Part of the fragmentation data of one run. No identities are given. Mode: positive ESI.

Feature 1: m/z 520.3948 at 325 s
1. 95.0846, 24
2. 98.9853, 69
3. 104.1066, 220
4. 105.1107, 30
5. 113.0936, 21
6. 124.9997, 286
7. 135.0809, 34
8. 136.1235, 22
9. 149.0906, 26
10. 166.0643, 108
11. 184.0737, 1000
12. 185.0759, 75
13. 186.0743, 31
14. 258.1057, 44
15. 337.2736, 32
16. 502.3285, 62
17. 517.2675, 22
18. 517.3181, 49

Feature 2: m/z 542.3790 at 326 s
1. 54.9508, 165
2. 104.1055, 344
3. 109.0262, 215
4. 131.0968, 162
5. 146.9848, 265
6. 149.0965, 176
7. 171.1011, 182
8. 173.1026, 184
9. 229.1436, 187
10. 249.1042, 251
11. 317.1754, 447
12. 319.1890, 218
13. 355.1792, 162
14. 470.2891, 162
15. 473.2854, 207
16. 483.2451, 1000
17. 484.2547, 162
18. 509.3399, 262

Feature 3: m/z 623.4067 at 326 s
1. 145.0993, 352
2. 163.0689, 267
3. 163.1146, 228
4. 199.1065, 246
5. 227.1246, 377
6. 267.1576, 270
7. 306.1425, 224
8. 328.1943, 242
9. 339.2443, 288
10. 365.1345, 256
11. 379.2121, 274
12. 435.2294, 327
13. 437.2127, 480
14. 479.2962, 310
15. 557.3417, 253
16. 609.3262, 260
17. 620.3715, 302
18. 621.3626, 1000

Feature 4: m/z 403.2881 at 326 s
1. 95.0459, 855
2. 95.0924, 678
3. 107.8727, 790
4. 117.1193, 807
5. 118.0703, 887
6. 131.0740, 790
7. 158.0547, 1000
8. 161.1422, 871
9. 184.1241, 823
10. 193.0974, 790
11. 198.1005, 903
12. 199.1486, 694
13. 233.0719, 758
14. 237.1439, 968
15. 245.0636, 952
16. 277.1684, 710
17. 357.1795, 758
18. 387.2473, 694

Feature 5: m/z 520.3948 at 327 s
1. 54.0027, 58
2. 104.1058, 122
3. 105.0700, 69
4. 105.1096, 70
5. 125.0002, 246
6. 166.0642, 114
7. 184.0733, 1000
8. 185.0876, 76
9. 193.1244, 110
10. 203.1367, 72
11. 217.1472, 72
12. 261.1144, 62
13. 267.1564, 55
14. 337.2723, 63
15. 502.3333, 106
16. 517.3128, 60
17. 518.3229, 137
18. 518.3741, 66

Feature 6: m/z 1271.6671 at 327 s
1. 123.0814, 220
2. 129.0875, 228
3. 135.0770, 228
4. 155.0856, 259
5. 216.0907, 220
6. 428.2861, 263
7. 469.2685, 305
8. 597.3383, 239
9. 661.3386, 290
10. 791.3677, 263
11. 1091.4791, 409
12. 1151.5001, 405
13. 1152.4750, 351
14. 1211.5020, 1000
15. 1212.5090, 425
16. 1213.5182, 293
17. 1266.6241, 332
18. 1271.6603, 320

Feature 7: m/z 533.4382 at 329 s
1. 107.0884, 211
2. 145.1066, 139
3. 191.1105, 136
4. 193.1243, 136
5. 205.1281, 128
6. 231.1377, 130
7. 245.1350, 128
8. 267.1620, 190
9. 277.1760, 192
10. 279.1879, 205
11. 316.1586, 164
12. 317.1791, 145
13. 341.2318, 141
14. 387.2553, 139
15. 391.2059, 134
16. 416.2843, 200
17. 531.2383, 136
18. 531.3639, 1000

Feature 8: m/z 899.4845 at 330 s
1. 107.0831, 406
2. 123.0792, 401
3. 145.1037, 620
4. 169.0944, 428
5. 181.1003, 428
6. 253.1438, 401
7. 255.1311, 396
8. 337.2136, 926
9. 353.1844, 417
10. 397.2333, 439
11. 437.1954, 449
12. 659.3097, 578
13. 779.3416, 685
14. 839.3609, 1000
15. 840.3691, 620
16. 895.5662, 401
17. 895.6859, 396
18. 897.5289, 433

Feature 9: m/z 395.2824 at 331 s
1. 91.0586, 213
2. 105.0659, 198
3. 107.0894, 183
4. 118.1093, 190
5. 133.1027, 183
6. 135.1117, 261
7. 142.0875, 175
8. 165.0558, 187
9. 167.0731, 358
10. 169.1118, 179
11. 189.1308, 209
12. 191.1242, 183
13. 209.0544, 220
14. 221.1122, 332
15. 236.1378, 179
16. 296.2972, 1000
17. 296.3671, 183
18. 393.2559, 276

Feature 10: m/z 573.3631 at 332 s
1. 135.0779, 264
2. 155.0116, 203
3. 239.2302, 198
4. 261.1075, 430
5. 261.1440, 155
6. 267.1513, 339
7. 275.1214, 246
8. 313.2753, 1000
9. 314.2765, 344
10. 315.2911, 150
11. 328.2191, 164
12. 337.1048, 349
13. 353.2186, 196
14. 365.1803, 175
15. 371.2512, 198
16. 417.2232, 162
17. 571.3398, 187
18. 571.3974, 178

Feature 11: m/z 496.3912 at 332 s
1. 95.0518, 171
2. 95.0809, 150
3. 124.9963, 239
4. 131.0469, 150
5. 152.0849, 168
6. 184.0739, 1000
7. 217.1882, 159
8. 218.0947, 150
9. 227.0626, 165
10. 227.1255, 150
11. 243.1315, 156
12. 261.1137, 183
13. 319.2104, 162
14. 377.7391, 153
15. 382.3095, 165
16. 405.2612, 199
17. 477.2700, 165
18. 493.2662, 226

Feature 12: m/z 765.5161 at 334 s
1. 61.9597, 310
2. 160.1165, 327
3. 173.1384, 397
4. 209.1150, 358
5. 211.0940, 366
6. 227.1276, 1000
7. 236.1347, 379
8. 321.1994, 336
9. 351.2119, 349
10. 376.2139, 353
11. 405.2373, 306
12. 437.2244, 629
13. 465.3164, 297
14. 577.3383, 491
15. 579.3519, 444
16. 604.3397, 306
17. 763.3690, 306
18. 763.4475, 552

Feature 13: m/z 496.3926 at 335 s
1. 98.9837, 41
2. 104.1074, 179
3. 105.1087, 26
4. 109.1004, 28
5. 124.9998, 330
6. 126.0011, 25
7. 137.0950, 21
8. 166.0609, 72
9. 171.1034, 23
10. 184.0737, 1000
11. 185.0772, 66
12. 185.1103, 24
13. 258.1097, 45
14. 261.1101, 26
15. 313.2735, 30
16. 478.3256, 68
17. 479.3224, 32
18. 493.3163, 21

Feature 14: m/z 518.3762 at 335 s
1. 104.1066, 459
2. 130.8920, 175
3. 146.9799, 187
4. 147.1241, 181
5. 161.0942, 184
6. 184.0782, 216
7. 249.1489, 172
8. 313.2773, 324
9. 315.1961, 254
10. 329.1648, 178
11. 337.1227, 170
12. 349.2069, 170
13. 415.2192, 187
14. 459.2500, 1000
15. 460.2509, 330
16. 515.2840, 278
17. 515.3573, 310
18. 516.3708, 184

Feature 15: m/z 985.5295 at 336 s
1. 119.0860, 430
2. 147.1189, 345
3. 169.0909, 332
4. 247.1489, 374
5. 275.1692, 349
6. 321.2242, 545
7. 327.1854, 336
8. 401.2397, 374
9. 459.2531, 396
10. 467.3172, 319
11. 507.2810, 315
12. 548.3533, 323
13. 671.4436, 562
14. 672.4430, 362
15. 806.3629, 362
16. 865.3782, 383
17. 925.3964, 1000
18. 926.3976, 391

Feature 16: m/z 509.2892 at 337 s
1. 125.0981, 352
2. 132.0869, 396
3. 152.0383, 464
4. 169.1065, 508
5. 184.0746, 492
6. 199.1404, 441
7. 212.0986, 514
8. 249.1340, 391
9. 267.1550, 447
10. 273.2200, 385
11. 287.1532, 441
12. 295.2349, 352
13. 295.3113, 933
14. 315.1659, 374
15. 365.1918, 894
16. 366.1901, 682
17. 437.2146, 1000
18. 438.2112, 396

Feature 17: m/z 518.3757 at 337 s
1. 107.0846, 197
2. 136.1120, 203
3. 143.1157, 197
4. 184.0761, 261
5. 227.1284, 193
6. 245.1529, 312
7. 273.1707, 197
8. 296.3567, 207
9. 313.2730, 264
10. 361.2137, 285
11. 401.1364, 190
12. 456.2883, 227
13. 459.2467, 1000
14. 460.2459, 441
15. 502.3265, 224
16. 515.3763, 251
17. 516.2966, 363
18. 516.3652, 254

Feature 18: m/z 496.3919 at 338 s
1. 104.1083, 77
2. 109.0657, 66
3. 121.0623, 72
4. 123.0858, 52
5. 124.9983, 224
6. 166.0632, 116
7. 173.1045, 53
8. 184.0725, 1000
9. 185.0760, 98
10. 186.0748, 62
11. 233.0828, 63
12. 258.1081, 78
13. 303.1541, 54
14. 313.2793, 61
15. 478.3235, 86
16. 493.2538, 57
17. 493.3024, 54
18. 494.3146, 51

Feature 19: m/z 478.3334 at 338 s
1. 121.0995, 656
2. 147.0817, 560
3. 159.1192, 496
4. 160.0562, 488
5. 161.0928, 496
6. 173.1280, 496
7. 201.1604, 624
8. 205.0827, 504
9. 209.1090, 472
10. 211.0834, 456
11. 267.1614, 656
12. 317.2062, 504
13. 335.2114, 696
14. 402.2484, 456
15. 403.2157, 656
16. 475.2680, 568
17. 475.8068, 632
18. 476.2983, 1000

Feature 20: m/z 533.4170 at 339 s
1. 87.0482, 115
2. 111.0853, 113
3. 153.0853, 115
4. 166.0946, 115
5. 231.2013, 115
6. 248.1731, 113
7. 249.0898, 129
8. 249.1524, 211
9. 261.1810, 115
10. 263.1676, 127
11. 267.1645, 113
12. 347.2179, 149
13. 361.2415, 187
14. 423.1932, 113
15. 475.2997, 131
16. 530.3586, 266
17. 531.2541, 115
18. 531.3645, 1000

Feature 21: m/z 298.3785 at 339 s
1. 77.9309, 288
2. 93.0749, 365
3. 100.0339, 294
4. 116.0608, 406
5. 147.1184, 259
6. 154.9725, 253
7. 156.2014, 306
8. 158.1900, 500
9. 159.0865, 306
10. 159.1191, 282
11. 174.0659, 253
12. 182.0953, 271
13. 184.2058, 300
14. 185.1104, 241
15. 186.2218, 1000
16. 190.8959, 294
17. 235.1486, 259
18. 260.2079, 241

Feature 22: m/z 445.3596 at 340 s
1. 101.0588, 739
2. 123.1630, 1000
3. 125.0949, 855
4. 130.9808, 768
5. 138.1378, 710
6. 145.1017, 812
7. 161.0902, 725
8. 167.0338, 768
9. 171.0879, 710
10. 174.1288, 797
11. 175.1563, 754
12. 213.1104, 754
13. 214.1160, 768
14. 223.1473, 942
15. 270.2403, 783
16. 333.2181, 710
17. 345.1218, 754
18. 443.2781, 841

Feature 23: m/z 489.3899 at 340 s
1. 119.0859, 377
2. 125.0192, 390
3. 147.1232, 370
4. 161.0943, 541
5. 178.1296, 438
6. 184.0756, 623
7. 191.1798, 404
8. 207.1122, 548
9. 222.1541, 384
10. 235.1395, 384
11. 261.1037, 438
12. 292.0318, 384
13. 320.1346, 363
14. 333.2564, 363
15. 414.1966, 363
16. 459.2834, 377
17. 477.3565, 363
18. 487.3048, 1000

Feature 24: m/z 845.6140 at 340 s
1. 135.0838, 442
2. 146.0807, 412
3. 153.0845, 661
4. 184.0770, 509
5. 293.1917, 358
6. 355.1609, 382
7. 379.2128, 418
8. 389.1908, 370
9. 447.2854, 394
10. 463.2602, 358
11. 486.3528, 394
12. 567.3414, 364
13. 581.2658, 364
14. 605.3961, 364
15. 748.3965, 358
16. 827.4819, 400
17. 843.4905, 1000
18. 843.5503, 485

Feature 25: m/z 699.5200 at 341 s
1. 131.0839, 370
2. 171.0999, 396
3. 246.1358, 545
4. 255.1087, 389
5. 273.1608, 409
6. 335.1781, 442
7. 381.1321, 377
8. 401.2392, 389
9. 405.2610, 389
10. 417.2642, 494
11. 442.2347, 598
12. 475.3207, 773
13. 508.3128, 539
14. 511.3404, 1000
15. 681.4373, 526
16. 682.4344, 506
17. 683.4088, 377
18. 697.4213, 987

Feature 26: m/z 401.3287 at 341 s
1. 99.9047, 139
2. 107.0919, 144
3. 123.0816, 123
4. 149.1369, 120
5. 153.0551, 123
6. 172.1038, 125
7. 175.1117, 131
8. 187.0608, 128
9. 207.0951, 144
10. 227.0595, 147
11. 248.1553, 139
12. 257.0039, 139
13. 257.1027, 136
14. 283.2622, 1000
15. 284.2678, 485
16. 285.2675, 229
17. 319.2209, 136
18. 374.1609, 131

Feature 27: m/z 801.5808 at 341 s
1. 125.0949, 633
2. 179.1087, 557
3. 203.1054, 466
4. 213.1656, 649
5. 215.0832, 504
6. 227.1314, 1000
7. 239.1080, 672
8. 243.1283, 641
9. 349.2009, 550
10. 449.2504, 656
11. 492.2692, 626
12. 503.3448, 664
13. 530.2289, 550
14. 543.3942, 504
15. 544.3888, 733
16. 707.1054, 496
17. 799.5257, 573
18. 801.5921, 863

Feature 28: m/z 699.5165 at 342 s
1. 141.1079, 292
2. 275.2002, 368
3. 355.1505, 354
4. 356.2395, 287
5. 357.1443, 335
6. 366.1391, 364
7. 369.2349, 340
8. 371.2626, 287
9. 383.2052, 411
10. 407.2431, 421
11. 429.2403, 435
12. 511.3463, 1000
13. 512.3367, 349
14. 681.4247, 407
15. 682.4900, 335
16. 696.4256, 426
17. 697.3804, 325
18. 697.4272, 565

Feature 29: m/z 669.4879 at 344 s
1. 111.0805, 122
2. 135.0808, 196
3. 165.1272, 209
4. 219.1354, 187
5. 262.1523, 126
6. 273.2332, 130
7. 278.0913, 124
8. 281.0656, 176
9. 329.2079, 354
10. 343.1925, 133
11. 365.1360, 1000
12. 366.1340, 154
13. 395.2913, 128
14. 419.2238, 128
15. 457.2513, 154
16. 465.3421, 130
17. 652.4193, 152
18. 667.3989, 311

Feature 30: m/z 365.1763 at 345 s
1. 49.9771, 441
2. 52.0321, 433
3. 95.0930, 441
4. 105.0329, 1000
5. 109.0656, 339
6. 128.0681, 339
7. 143.0656, 370
8. 151.1348, 354
9. 177.1330, 339
10. 187.1151, 386
11. 200.1292, 583
12. 218.1855, 339
13. 237.8243, 410
14. 252.1178, 331
15. 279.2248, 354
16. 283.0859, 394
17. 285.1943, 441
18. 290.2233, 417

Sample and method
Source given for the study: LapTop
Acquired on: maXis
Study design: 47 runs from 96-well plate positions, measured on a maXis instrument.
Study: LapTop v2
Repository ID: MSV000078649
